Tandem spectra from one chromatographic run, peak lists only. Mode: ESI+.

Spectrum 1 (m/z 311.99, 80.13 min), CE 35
m/z	311.91	294.89	294.00	285.03	283.95	276.32	270.76	269.78	253.87	252.07	248.90	248.00	246.99	245.99	229.77	211.00	210.09	208.93	208.27	205.95	203.82	155.95
int	100.0	3.8	8.4	5.8	96.3	2.7	4.7	49.0	2.5	3.5	4.7	22.1	5.8	39.4	2.3	5.4	2.3	3.5	2.7	6.1	13.2	4.6

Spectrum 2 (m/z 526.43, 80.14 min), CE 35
m/z	509.03	508.35	414.15	327.08	220.95	176.83
int	50.6	5.2	1.6	100.0	1.4	1.2

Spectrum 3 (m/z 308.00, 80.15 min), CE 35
m/z	307.92	291.06	290.13	289.48	280.96	279.85	265.81	245.05	243.92	239.93	238.00	222.91	219.95	216.05	209.01	207.94	201.95	179.95	174.86
int	90.4	1.0	6.7	1.4	2.3	100.0	43.7	5.5	54.2	1.0	1.4	1.4	1.1	1.3	5.2	3.3	15.7	1.3	3.9

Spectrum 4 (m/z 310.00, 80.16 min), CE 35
m/z	309.88	292.04	283.06	281.88	267.83	252.16	247.03	245.98	244.89	243.90	239.85	210.89	209.09	207.92	203.97	201.79	176.82
int	92.1	3.6	1.5	100.0	39.7	1.1	3.8	37.3	2.6	18.2	1.5	1.6	2.8	2.8	9.7	5.7	1.9

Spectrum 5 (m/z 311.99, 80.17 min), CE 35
m/z	311.96	295.18	294.04	289.14	284.99	283.92	276.37	270.92	269.85	266.99	265.97	254.12	248.94	248.05	246.94	245.90	211.09	210.00	205.82	203.94	180.09	176.88
int	90.1	6.1	12.7	2.1	3.9	100.0	1.5	3.6	39.0	1.4	2.2	2.9	1.9	14.8	5.3	30.3	4.7	2.1	5.7	9.1	3.0	2.5

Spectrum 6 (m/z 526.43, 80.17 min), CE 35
m/z	509.02	414.26	327.17	176.98
int	58.1	1.4	100.0	1.6

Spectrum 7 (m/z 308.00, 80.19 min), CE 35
m/z	307.89	291.05	290.11	280.98	279.92	271.94	266.94	265.95	244.97	243.95	237.80	208.93	207.97	201.88	179.77	174.90	164.06
int	100.0	1.0	7.3	2.1	94.8	1.0	1.6	46.9	7.3	59.9	1.1	5.1	4.7	17.3	1.6	2.0	1.1

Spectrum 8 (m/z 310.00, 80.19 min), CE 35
m/z	309.91	293.20	292.06	282.95	281.91	268.91	267.87	247.08	245.94	244.94	243.96	224.92	211.07	210.03	209.02	208.04	203.88	201.99	177.01
int	99.5	1.0	3.9	1.1	100.0	1.3	45.1	4.7	35.7	1.9	20.4	1.3	1.4	1.0	2.9	3.2	9.4	4.0	1.8

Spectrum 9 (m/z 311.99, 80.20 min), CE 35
m/z	311.93	302.94	295.04	294.16	284.87	283.87	270.77	269.81	267.07	266.01	252.11	248.94	248.06	247.16	245.87	244.06	210.93	209.93	205.86	203.87	176.93	113.89
int	100.0	2.2	5.0	8.8	2.9	97.5	2.1	41.1	2.4	4.2	4.1	1.7	16.3	6.6	47.0	1.9	4.6	2.3	6.2	11.9	3.0	3.2

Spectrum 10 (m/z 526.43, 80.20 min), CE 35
m/z	509.02	414.26	327.21	309.04	220.98	176.85
int	53.7	1.8	100.0	1.4	1.0	1.1

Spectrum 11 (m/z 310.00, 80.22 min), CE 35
m/z	309.95	293.18	292.01	282.88	281.92	267.84	247.03	245.92	245.31	243.91	239.98	210.96	209.99	209.02	208.02	203.86	201.92	180.09	176.96
int	89.8	1.1	4.1	1.3	100.0	45.3	6.5	30.5	5.4	20.3	1.4	1.4	1.2	3.4	2.9	11.2	4.9	1.2	2.5

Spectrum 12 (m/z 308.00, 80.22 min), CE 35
m/z	307.89	291.05	290.16	280.99	279.91	271.96	266.98	265.83	245.07	243.92	237.87	208.93	207.88	201.86	179.80	174.77
int	100.0	1.1	5.9	1.9	97.2	1.6	1.8	47.3	7.3	57.6	1.5	4.8	4.4	15.8	2.5	3.0

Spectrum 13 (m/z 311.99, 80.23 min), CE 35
m/z	311.96	295.02	294.06	285.17	283.89	270.97	269.88	267.11	254.09	248.93	248.02	247.11	245.94	227.03	211.00	209.88	208.89	205.91	203.79	178.46	177.03	113.95
int	73.6	5.8	11.9	1.9	100.0	2.9	48.6	2.3	2.0	2.0	16.6	4.7	36.8	2.7	6.3	3.4	1.8	4.9	9.2	1.8	2.7	2.3

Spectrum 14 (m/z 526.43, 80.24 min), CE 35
m/z	508.95	327.08	239.24	176.95
int	56.1	100.0	1.1	1.7

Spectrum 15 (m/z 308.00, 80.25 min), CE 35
m/z	307.92	291.09	290.25	289.42	280.94	279.85	266.90	265.81	245.00	243.92	237.85	222.84	209.06	207.94	201.83	179.97	174.81
int	96.3	1.0	6.6	1.3	1.6	100.0	1.5	43.2	7.1	57.5	1.7	1.5	5.6	4.8	12.5	1.9	2.3

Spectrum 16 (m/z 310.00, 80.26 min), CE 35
m/z	309.94	292.12	281.89	267.85	247.06	245.94	244.95	244.00	239.93	210.98	209.93	208.92	207.95	203.83	201.88	180.07	176.96	174.85
int	85.8	2.6	100.0	39.8	4.1	36.1	2.7	17.4	1.5	1.7	1.1	2.5	2.6	9.4	3.7	1.0	2.0	1.1

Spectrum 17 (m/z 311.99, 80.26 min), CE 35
m/z	311.92	294.96	293.99	284.92	283.91	280.99	271.04	269.89	267.15	266.19	252.13	249.12	248.03	246.78	245.93	226.97	210.78	210.06	207.99	205.96	203.92	139.02
int	89.6	3.3	12.6	2.0	100.0	1.9	3.6	47.6	2.3	2.3	3.2	3.7	18.1	2.5	43.9	2.8	2.6	2.1	1.7	2.8	11.6	1.6

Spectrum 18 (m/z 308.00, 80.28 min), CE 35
m/z	307.87	290.93	289.98	281.03	279.88	266.89	265.82	248.06	244.97	243.93	237.81	222.94	215.93	209.05	208.19	201.94	180.04	174.90	164.14
int	98.6	1.5	7.5	2.2	100.0	1.0	49.0	1.1	7.9	54.7	1.4	1.9	1.1	4.6	4.0	15.8	1.5	2.8	1.4

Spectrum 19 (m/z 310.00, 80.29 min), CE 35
m/z	309.86	292.05	281.89	267.88	247.13	245.93	244.93	243.95	224.92	211.00	209.10	207.99	203.91	201.85	176.84	174.91
int	86.0	2.9	100.0	36.9	4.6	33.8	1.9	17.5	1.3	1.4	3.9	2.8	8.8	2.9	2.4	1.1

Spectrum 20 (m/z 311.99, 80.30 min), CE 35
m/z	312.01	294.17	284.93	283.84	280.91	271.00	269.75	267.05	266.09	252.03	249.02	248.10	247.36	245.91	238.24	211.06	209.91	205.95	203.92	178.92	156.12	150.31
int	60.4	5.9	1.5	100.0	2.3	1.7	36.4	1.8	1.9	1.4	1.3	13.5	13.5	34.6	1.2	3.4	3.5	6.4	8.4	1.5	1.9	1.4

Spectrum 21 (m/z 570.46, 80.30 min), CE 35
m/z	553.17	552.56	542.28	541.45	535.12	371.10	327.20	283.07	221.11	176.91
int	26.8	7.0	1.8	12.2	1.1	100.0	1.4	1.3	1.5	2.7

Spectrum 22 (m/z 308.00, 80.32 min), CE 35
m/z	307.89	290.03	280.93	279.92	273.12	271.99	265.86	262.15	244.91	243.93	239.89	237.73	222.81	215.87	209.07	207.92	201.97	179.89	174.87
int	85.9	8.4	2.0	100.0	1.1	1.0	44.1	1.0	7.7	57.3	1.5	1.2	1.4	1.0	3.6	5.1	13.9	1.1	1.9

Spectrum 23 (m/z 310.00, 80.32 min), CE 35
m/z	309.89	292.16	281.91	267.84	246.97	245.95	245.26	243.97	239.66	224.90	211.02	209.03	207.94	203.89	201.88	180.02	176.92	174.98	113.87
int	100.0	4.3	99.1	44.0	5.8	33.2	4.9	21.1	1.4	1.2	1.0	2.3	2.3	9.9	5.1	1.1	2.7	1.2	1.5

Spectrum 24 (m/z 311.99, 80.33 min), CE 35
m/z	311.82	294.85	294.00	292.16	284.98	283.96	276.01	270.82	269.87	267.14	266.20	249.11	247.95	246.98	245.98	211.02	210.07	205.68	203.92	181.85	176.81	165.82
int	100.0	5.7	11.3	2.1	2.3	99.8	2.5	3.9	45.9	2.8	4.0	3.7	27.9	5.6	40.6	4.8	4.2	3.4	10.1	2.7	2.0	1.7

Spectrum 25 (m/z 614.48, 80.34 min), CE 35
m/z	597.25	596.59	450.22	449.13	448.15	415.16	397.24	371.27	327.23	308.96	265.12	220.94	176.93
int	17.8	6.6	1.4	7.4	3.5	100.0	1.1	2.3	3.7	2.2	1.1	2.2	1.3

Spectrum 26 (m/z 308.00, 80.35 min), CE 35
m/z	307.91	290.07	280.85	279.87	272.76	266.81	265.81	244.88	243.91	237.97	222.97	209.01	208.01	201.91	179.87	174.98
int	91.6	6.5	3.3	100.0	1.0	1.4	37.5	8.9	52.9	1.6	1.4	4.7	5.7	15.8	1.1	3.8

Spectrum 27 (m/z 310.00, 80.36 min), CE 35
m/z	309.91	292.01	281.90	267.90	247.01	245.94	245.02	243.92	210.93	209.94	208.93	207.92	203.89	201.92	176.99	174.89
int	86.7	4.8	100.0	45.7	3.6	37.0	3.3	19.1	1.8	1.5	2.9	3.0	11.6	4.9	2.3	1.8

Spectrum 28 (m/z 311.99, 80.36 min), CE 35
m/z	312.01	294.99	294.06	284.93	283.89	276.10	270.91	269.84	267.10	266.21	249.10	248.07	247.16	245.92	217.94	211.17	209.38	208.15	205.89	203.88	179.01	176.89
int	74.5	2.4	14.4	1.3	100.0	2.5	2.6	37.0	1.3	2.2	4.9	11.6	6.5	34.4	1.5	3.5	3.4	1.5	3.0	10.7	2.0	1.5

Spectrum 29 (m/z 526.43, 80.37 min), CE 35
m/z	509.02	414.11	327.10
int	58.7	1.4	100.0

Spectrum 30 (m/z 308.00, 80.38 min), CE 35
m/z	307.92	290.28	289.67	280.98	279.88	265.84	245.01	243.86	240.00	237.80	223.00	215.78	208.99	207.88	201.82	179.85	174.98	163.95
int	100.0	7.1	2.4	1.5	99.0	44.1	7.7	57.2	1.2	1.1	1.1	1.2	4.7	3.9	15.1	1.9	2.8	1.4

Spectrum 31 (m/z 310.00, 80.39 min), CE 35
m/z	309.87	292.07	291.30	281.88	268.90	267.86	247.04	245.93	245.07	243.92	239.93	210.91	209.91	209.01	208.03	203.86	201.94	176.81
int	95.0	3.9	1.0	100.0	1.4	47.1	5.1	35.7	3.7	18.9	1.6	1.7	1.4	2.0	2.4	11.4	4.9	2.1

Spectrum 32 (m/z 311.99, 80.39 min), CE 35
m/z	311.94	295.14	294.10	283.93	280.92	270.87	269.80	267.02	252.08	248.01	246.87	245.96	226.89	210.83	209.88	208.78	205.92	203.88	196.13	181.86	178.84	156.01
int	81.9	2.6	12.0	100.0	2.8	3.3	42.8	2.3	1.8	17.5	4.2	37.6	1.9	4.3	2.8	2.0	4.6	8.2	1.8	3.2	1.6	1.8

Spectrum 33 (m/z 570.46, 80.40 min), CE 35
m/z	562.15	561.27	553.17	552.48	541.99	541.36	371.12	353.02	327.19	283.10	265.02	220.99	177.04
int	1.7	1.5	29.8	3.9	5.3	8.7	100.0	1.1	1.5	1.2	1.3	1.4	2.1

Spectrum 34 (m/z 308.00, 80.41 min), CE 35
m/z	307.88	290.12	281.00	279.89	266.73	265.92	262.22	245.03	243.96	238.03	209.00	207.89	201.86	179.91	174.93
int	96.0	6.1	1.6	100.0	1.4	48.2	1.0	7.3	55.9	1.3	3.1	3.7	15.5	1.5	2.9

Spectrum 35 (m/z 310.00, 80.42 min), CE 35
m/z	309.96	292.10	281.90	267.85	246.94	245.86	243.92	240.00	225.02	211.06	209.92	208.99	207.96	203.94	201.92	176.93	174.98
int	83.3	3.3	100.0	41.3	4.2	36.5	16.6	1.3	1.6	1.6	1.6	3.8	3.1	10.1	3.6	2.5	1.2

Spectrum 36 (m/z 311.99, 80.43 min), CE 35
m/z	311.97	294.92	293.98	283.89	270.86	269.78	267.13	266.06	253.92	248.93	247.94	247.12	245.99	237.04	226.59	211.16	210.06	209.13	205.95	203.83	176.82	113.84
int	73.2	4.3	8.6	100.0	3.7	36.3	2.1	1.7	2.7	3.0	15.9	5.5	34.6	1.5	1.9	1.3	2.3	1.3	5.7	7.1	1.8	1.5

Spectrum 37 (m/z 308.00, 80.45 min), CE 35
m/z	307.93	291.06	290.15	280.88	279.94	271.83	265.87	245.00	243.98	237.99	222.96	209.02	208.04	201.98	180.09	174.96
int	91.5	1.3	8.3	2.8	100.0	1.1	38.7	8.1	51.8	1.8	1.5	5.1	4.1	14.2	2.5	1.6

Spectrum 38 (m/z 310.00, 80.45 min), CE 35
m/z	309.92	292.18	283.10	281.88	267.78	247.07	245.88	243.95	239.90	224.89	211.02	209.98	209.02	208.02	203.91	201.80	179.83	176.95
int	100.0	3.9	1.7	99.2	41.9	4.8	37.8	18.4	1.6	1.0	2.2	2.2	4.5	2.8	10.1	3.8	2.0	1.3

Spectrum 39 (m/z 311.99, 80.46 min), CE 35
m/z	311.92	294.96	294.11	285.08	283.87	282.04	275.84	269.79	267.06	254.21	248.85	247.97	247.05	245.99	234.16	211.12	210.03	208.95	205.82	203.84	195.91	176.83
int	80.9	4.2	10.7	2.1	100.0	1.8	1.8	40.8	3.0	1.7	2.0	20.8	7.3	29.6	1.5	2.0	1.5	1.7	6.7	5.9	1.4	3.4

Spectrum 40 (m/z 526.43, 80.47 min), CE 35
m/z	509.10	508.50	414.12	327.12	221.07	176.92
int	49.7	7.4	1.4	100.0	1.5	1.6

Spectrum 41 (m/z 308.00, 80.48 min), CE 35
m/z	307.92	291.10	290.17	281.01	279.90	271.95	266.86	265.79	248.14	245.02	243.92	237.97	222.56	208.88	208.02	201.92	180.03	174.88
int	97.6	1.2	4.9	1.5	100.0	1.3	1.2	42.4	1.3	7.8	59.2	1.6	1.0	3.0	4.0	13.5	1.1	3.4

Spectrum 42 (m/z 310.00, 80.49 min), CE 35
m/z	309.89	292.14	291.19	281.94	269.03	267.88	246.96	245.94	243.89	239.83	224.95	211.08	210.07	208.96	208.01	203.92	201.93	179.90	176.96	174.86
int	98.4	3.7	1.4	100.0	1.0	41.9	3.7	39.7	20.3	1.6	1.9	1.5	1.5	3.6	3.4	10.4	5.7	1.5	1.7	1.0

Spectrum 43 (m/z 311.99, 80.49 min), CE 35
m/z	312.02	295.08	294.09	283.91	276.16	270.85	269.84	267.02	266.14	254.06	252.99	252.16	248.95	247.98	246.94	245.89	239.03	210.39	205.93	203.92	178.91	113.87
int	72.7	2.5	12.8	100.0	2.1	2.2	44.7	4.0	2.1	2.1	2.1	3.5	4.0	15.1	7.8	35.6	2.8	4.2	5.1	12.2	3.0	2.2

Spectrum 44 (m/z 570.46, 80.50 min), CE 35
m/z	561.31	553.07	552.42	548.31	541.87	541.23	539.69	371.10	327.12	283.11	265.12	176.95
int	1.9	26.0	4.7	1.2	5.5	5.0	1.3	100.0	1.5	1.5	1.7	2.6

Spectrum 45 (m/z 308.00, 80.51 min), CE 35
m/z	307.93	290.95	290.14	280.90	279.90	266.98	265.80	244.99	243.89	222.97	209.05	207.99	201.86	179.95	174.89
int	97.7	1.0	8.6	2.9	100.0	1.3	45.9	8.6	59.0	1.1	4.2	4.5	15.6	1.3	2.7

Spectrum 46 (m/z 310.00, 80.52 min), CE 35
m/z	309.88	292.14	281.87	267.82	250.17	246.97	245.91	243.86	239.74	225.06	210.90	210.09	209.10	207.98	203.87	201.81	179.97	176.98
int	100.0	4.5	95.0	46.4	1.0	5.3	48.7	17.8	1.5	1.1	1.6	1.9	2.3	3.1	13.1	5.3	1.1	1.7

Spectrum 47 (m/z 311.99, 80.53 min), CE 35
m/z	311.89	294.17	293.54	283.88	280.75	277.01	270.92	269.90	267.05	266.18	248.96	248.00	247.00	245.88	210.98	209.00	206.15	205.51	203.86	178.77	176.91	155.99
int	95.4	11.7	3.3	100.0	2.5	3.0	4.1	47.6	4.0	5.9	3.7	16.5	3.9	40.2	7.5	4.0	4.3	3.4	8.4	2.4	2.4	2.8

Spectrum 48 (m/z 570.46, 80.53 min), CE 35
m/z	561.64	553.12	552.40	542.39	541.48	371.12	353.17	327.11	283.12	265.00	177.07
int	1.1	27.1	4.4	1.2	10.5	100.0	1.1	1.2	1.8	1.8	2.8

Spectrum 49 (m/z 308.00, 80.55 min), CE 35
m/z	307.89	291.10	290.01	280.92	279.90	266.94	265.82	245.00	243.95	239.99	237.97	222.86	216.06	209.06	208.00	202.00	179.99	174.85
int	100.0	1.4	8.5	1.8	92.6	1.0	40.9	8.0	66.0	1.0	2.1	1.3	1.6	5.6	4.7	18.4	1.5	3.0

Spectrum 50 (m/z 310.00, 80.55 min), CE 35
m/z	309.89	291.95	281.86	267.88	247.00	245.88	243.91	240.05	211.04	209.03	207.95	203.91	201.95	179.92	176.80
int	93.4	3.3	100.0	43.0	5.7	39.7	20.1	1.2	1.5	2.5	2.3	11.0	5.9	1.5	2.0

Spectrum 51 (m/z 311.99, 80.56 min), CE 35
m/z	311.91	295.03	294.11	284.96	283.91	282.61	270.95	269.87	267.24	265.93	252.91	248.85	248.06	247.21	245.92	210.96	210.01	209.13	207.90	205.91	203.86	114.02
int	81.4	3.7	15.9	1.9	100.0	2.5	2.6	42.7	2.6	3.9	3.7	2.2	12.7	7.6	40.1	4.3	3.2	2.4	1.7	2.2	7.4	1.7

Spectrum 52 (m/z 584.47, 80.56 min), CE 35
m/z	567.09	566.34	371.17	327.18	283.05	264.96	177.02
int	24.1	3.5	100.0	1.0	1.4	1.8	2.0

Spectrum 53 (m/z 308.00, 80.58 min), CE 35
m/z	307.93	291.10	290.05	280.93	279.93	266.87	265.85	245.05	243.95	222.93	209.01	207.97	201.97	179.83	174.75	164.01
int	93.4	1.9	5.5	2.0	100.0	1.1	45.1	9.7	54.1	1.8	5.0	4.7	18.5	1.9	1.8	1.7

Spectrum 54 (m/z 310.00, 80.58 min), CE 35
m/z	309.92	291.92	283.15	281.90	273.92	267.88	247.02	245.94	244.99	243.98	239.86	224.92	210.02	209.00	207.93	203.91	201.86	176.92	113.93
int	91.7	3.6	1.3	100.0	1.1	44.9	4.7	36.7	2.6	18.8	1.4	1.4	1.6	3.3	3.3	8.9	6.2	2.4	1.2

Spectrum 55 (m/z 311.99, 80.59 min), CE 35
m/z	312.04	295.06	294.07	284.93	283.88	282.01	280.93	276.33	270.92	269.83	269.20	267.02	266.21	247.94	246.97	245.99	226.91	209.91	205.91	204.00	181.69	176.75
int	91.9	3.8	14.5	3.6	100.0	2.5	2.4	2.4	2.2	35.0	4.6	2.0	2.3	18.3	8.0	44.4	2.7	3.4	2.5	9.5	2.1	2.4

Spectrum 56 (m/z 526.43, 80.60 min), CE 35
m/z	509.04	414.16	327.13	177.02
int	62.9	1.2	100.0	1.9

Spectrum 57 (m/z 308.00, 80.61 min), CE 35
m/z	307.93	290.23	281.01	279.99	271.87	266.99	265.94	245.00	243.91	215.97	209.04	207.97	202.88	201.91	179.99	174.96
int	100.0	7.2	1.6	98.1	1.5	1.0	50.1	9.0	56.4	1.1	4.6	3.8	1.1	15.0	1.9	3.4

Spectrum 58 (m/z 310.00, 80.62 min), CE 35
m/z	309.84	292.01	282.87	281.91	267.81	246.93	245.98	245.14	243.90	239.93	211.06	209.00	208.14	203.83	201.97	179.90	176.84
int	97.5	4.8	2.4	100.0	43.5	4.5	36.4	6.0	19.8	1.0	2.0	3.1	3.0	8.9	5.7	1.2	2.2

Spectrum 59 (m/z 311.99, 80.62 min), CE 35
m/z	311.99	294.84	293.95	283.88	281.56	270.90	269.79	266.99	252.14	250.04	249.08	248.09	246.98	245.90	243.83	210.93	209.89	208.92	205.85	203.88	182.23	156.06
int	95.2	3.1	6.7	100.0	2.4	3.7	48.0	2.9	2.0	1.9	3.0	18.0	6.0	38.8	2.1	2.8	2.9	2.4	6.4	7.5	2.1	2.2

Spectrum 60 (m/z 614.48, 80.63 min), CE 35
m/z	596.99	450.24	449.29	448.34	415.10	397.09	371.12	327.11	309.00	265.03	220.97
int	23.4	1.0	7.6	3.9	100.0	1.5	3.1	2.5	1.3	1.7	1.6

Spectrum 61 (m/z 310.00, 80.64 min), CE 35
m/z	309.94	292.23	283.05	281.88	267.81	247.05	245.95	245.06	243.99	224.90	218.07	211.03	210.07	208.92	207.98	203.85	201.93	180.00	176.88
int	87.8	3.6	1.3	100.0	48.0	5.6	41.9	2.9	19.5	2.1	1.1	1.3	2.3	2.5	2.6	10.8	5.5	1.3	2.0

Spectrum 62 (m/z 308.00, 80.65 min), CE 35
m/z	307.91	291.06	290.10	289.24	280.96	279.88	272.15	265.82	245.06	243.96	222.93	209.01	207.98	201.93	180.03	174.83
int	100.0	1.1	9.3	1.2	2.6	100.0	1.0	45.9	8.4	58.0	1.1	5.3	3.9	16.3	1.7	3.9

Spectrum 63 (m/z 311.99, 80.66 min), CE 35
m/z	311.96	294.86	294.01	285.04	283.90	276.11	270.83	269.97	253.98	249.16	248.00	246.90	245.94	212.87	210.91	210.10	207.94	205.97	203.93	178.97	177.02	173.24
int	79.6	4.1	10.3	1.8	100.0	2.7	5.5	34.4	1.8	3.3	18.1	4.1	34.4	2.2	4.4	5.5	1.9	4.7	10.5	1.7	3.1	1.8

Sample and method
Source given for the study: Solanum lycopersicum
MS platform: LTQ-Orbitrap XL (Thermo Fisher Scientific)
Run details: dev stage: stage 2 fruit; organism: Solanum lycopersicum; tissue: fruit; isolate: KTP001
Project: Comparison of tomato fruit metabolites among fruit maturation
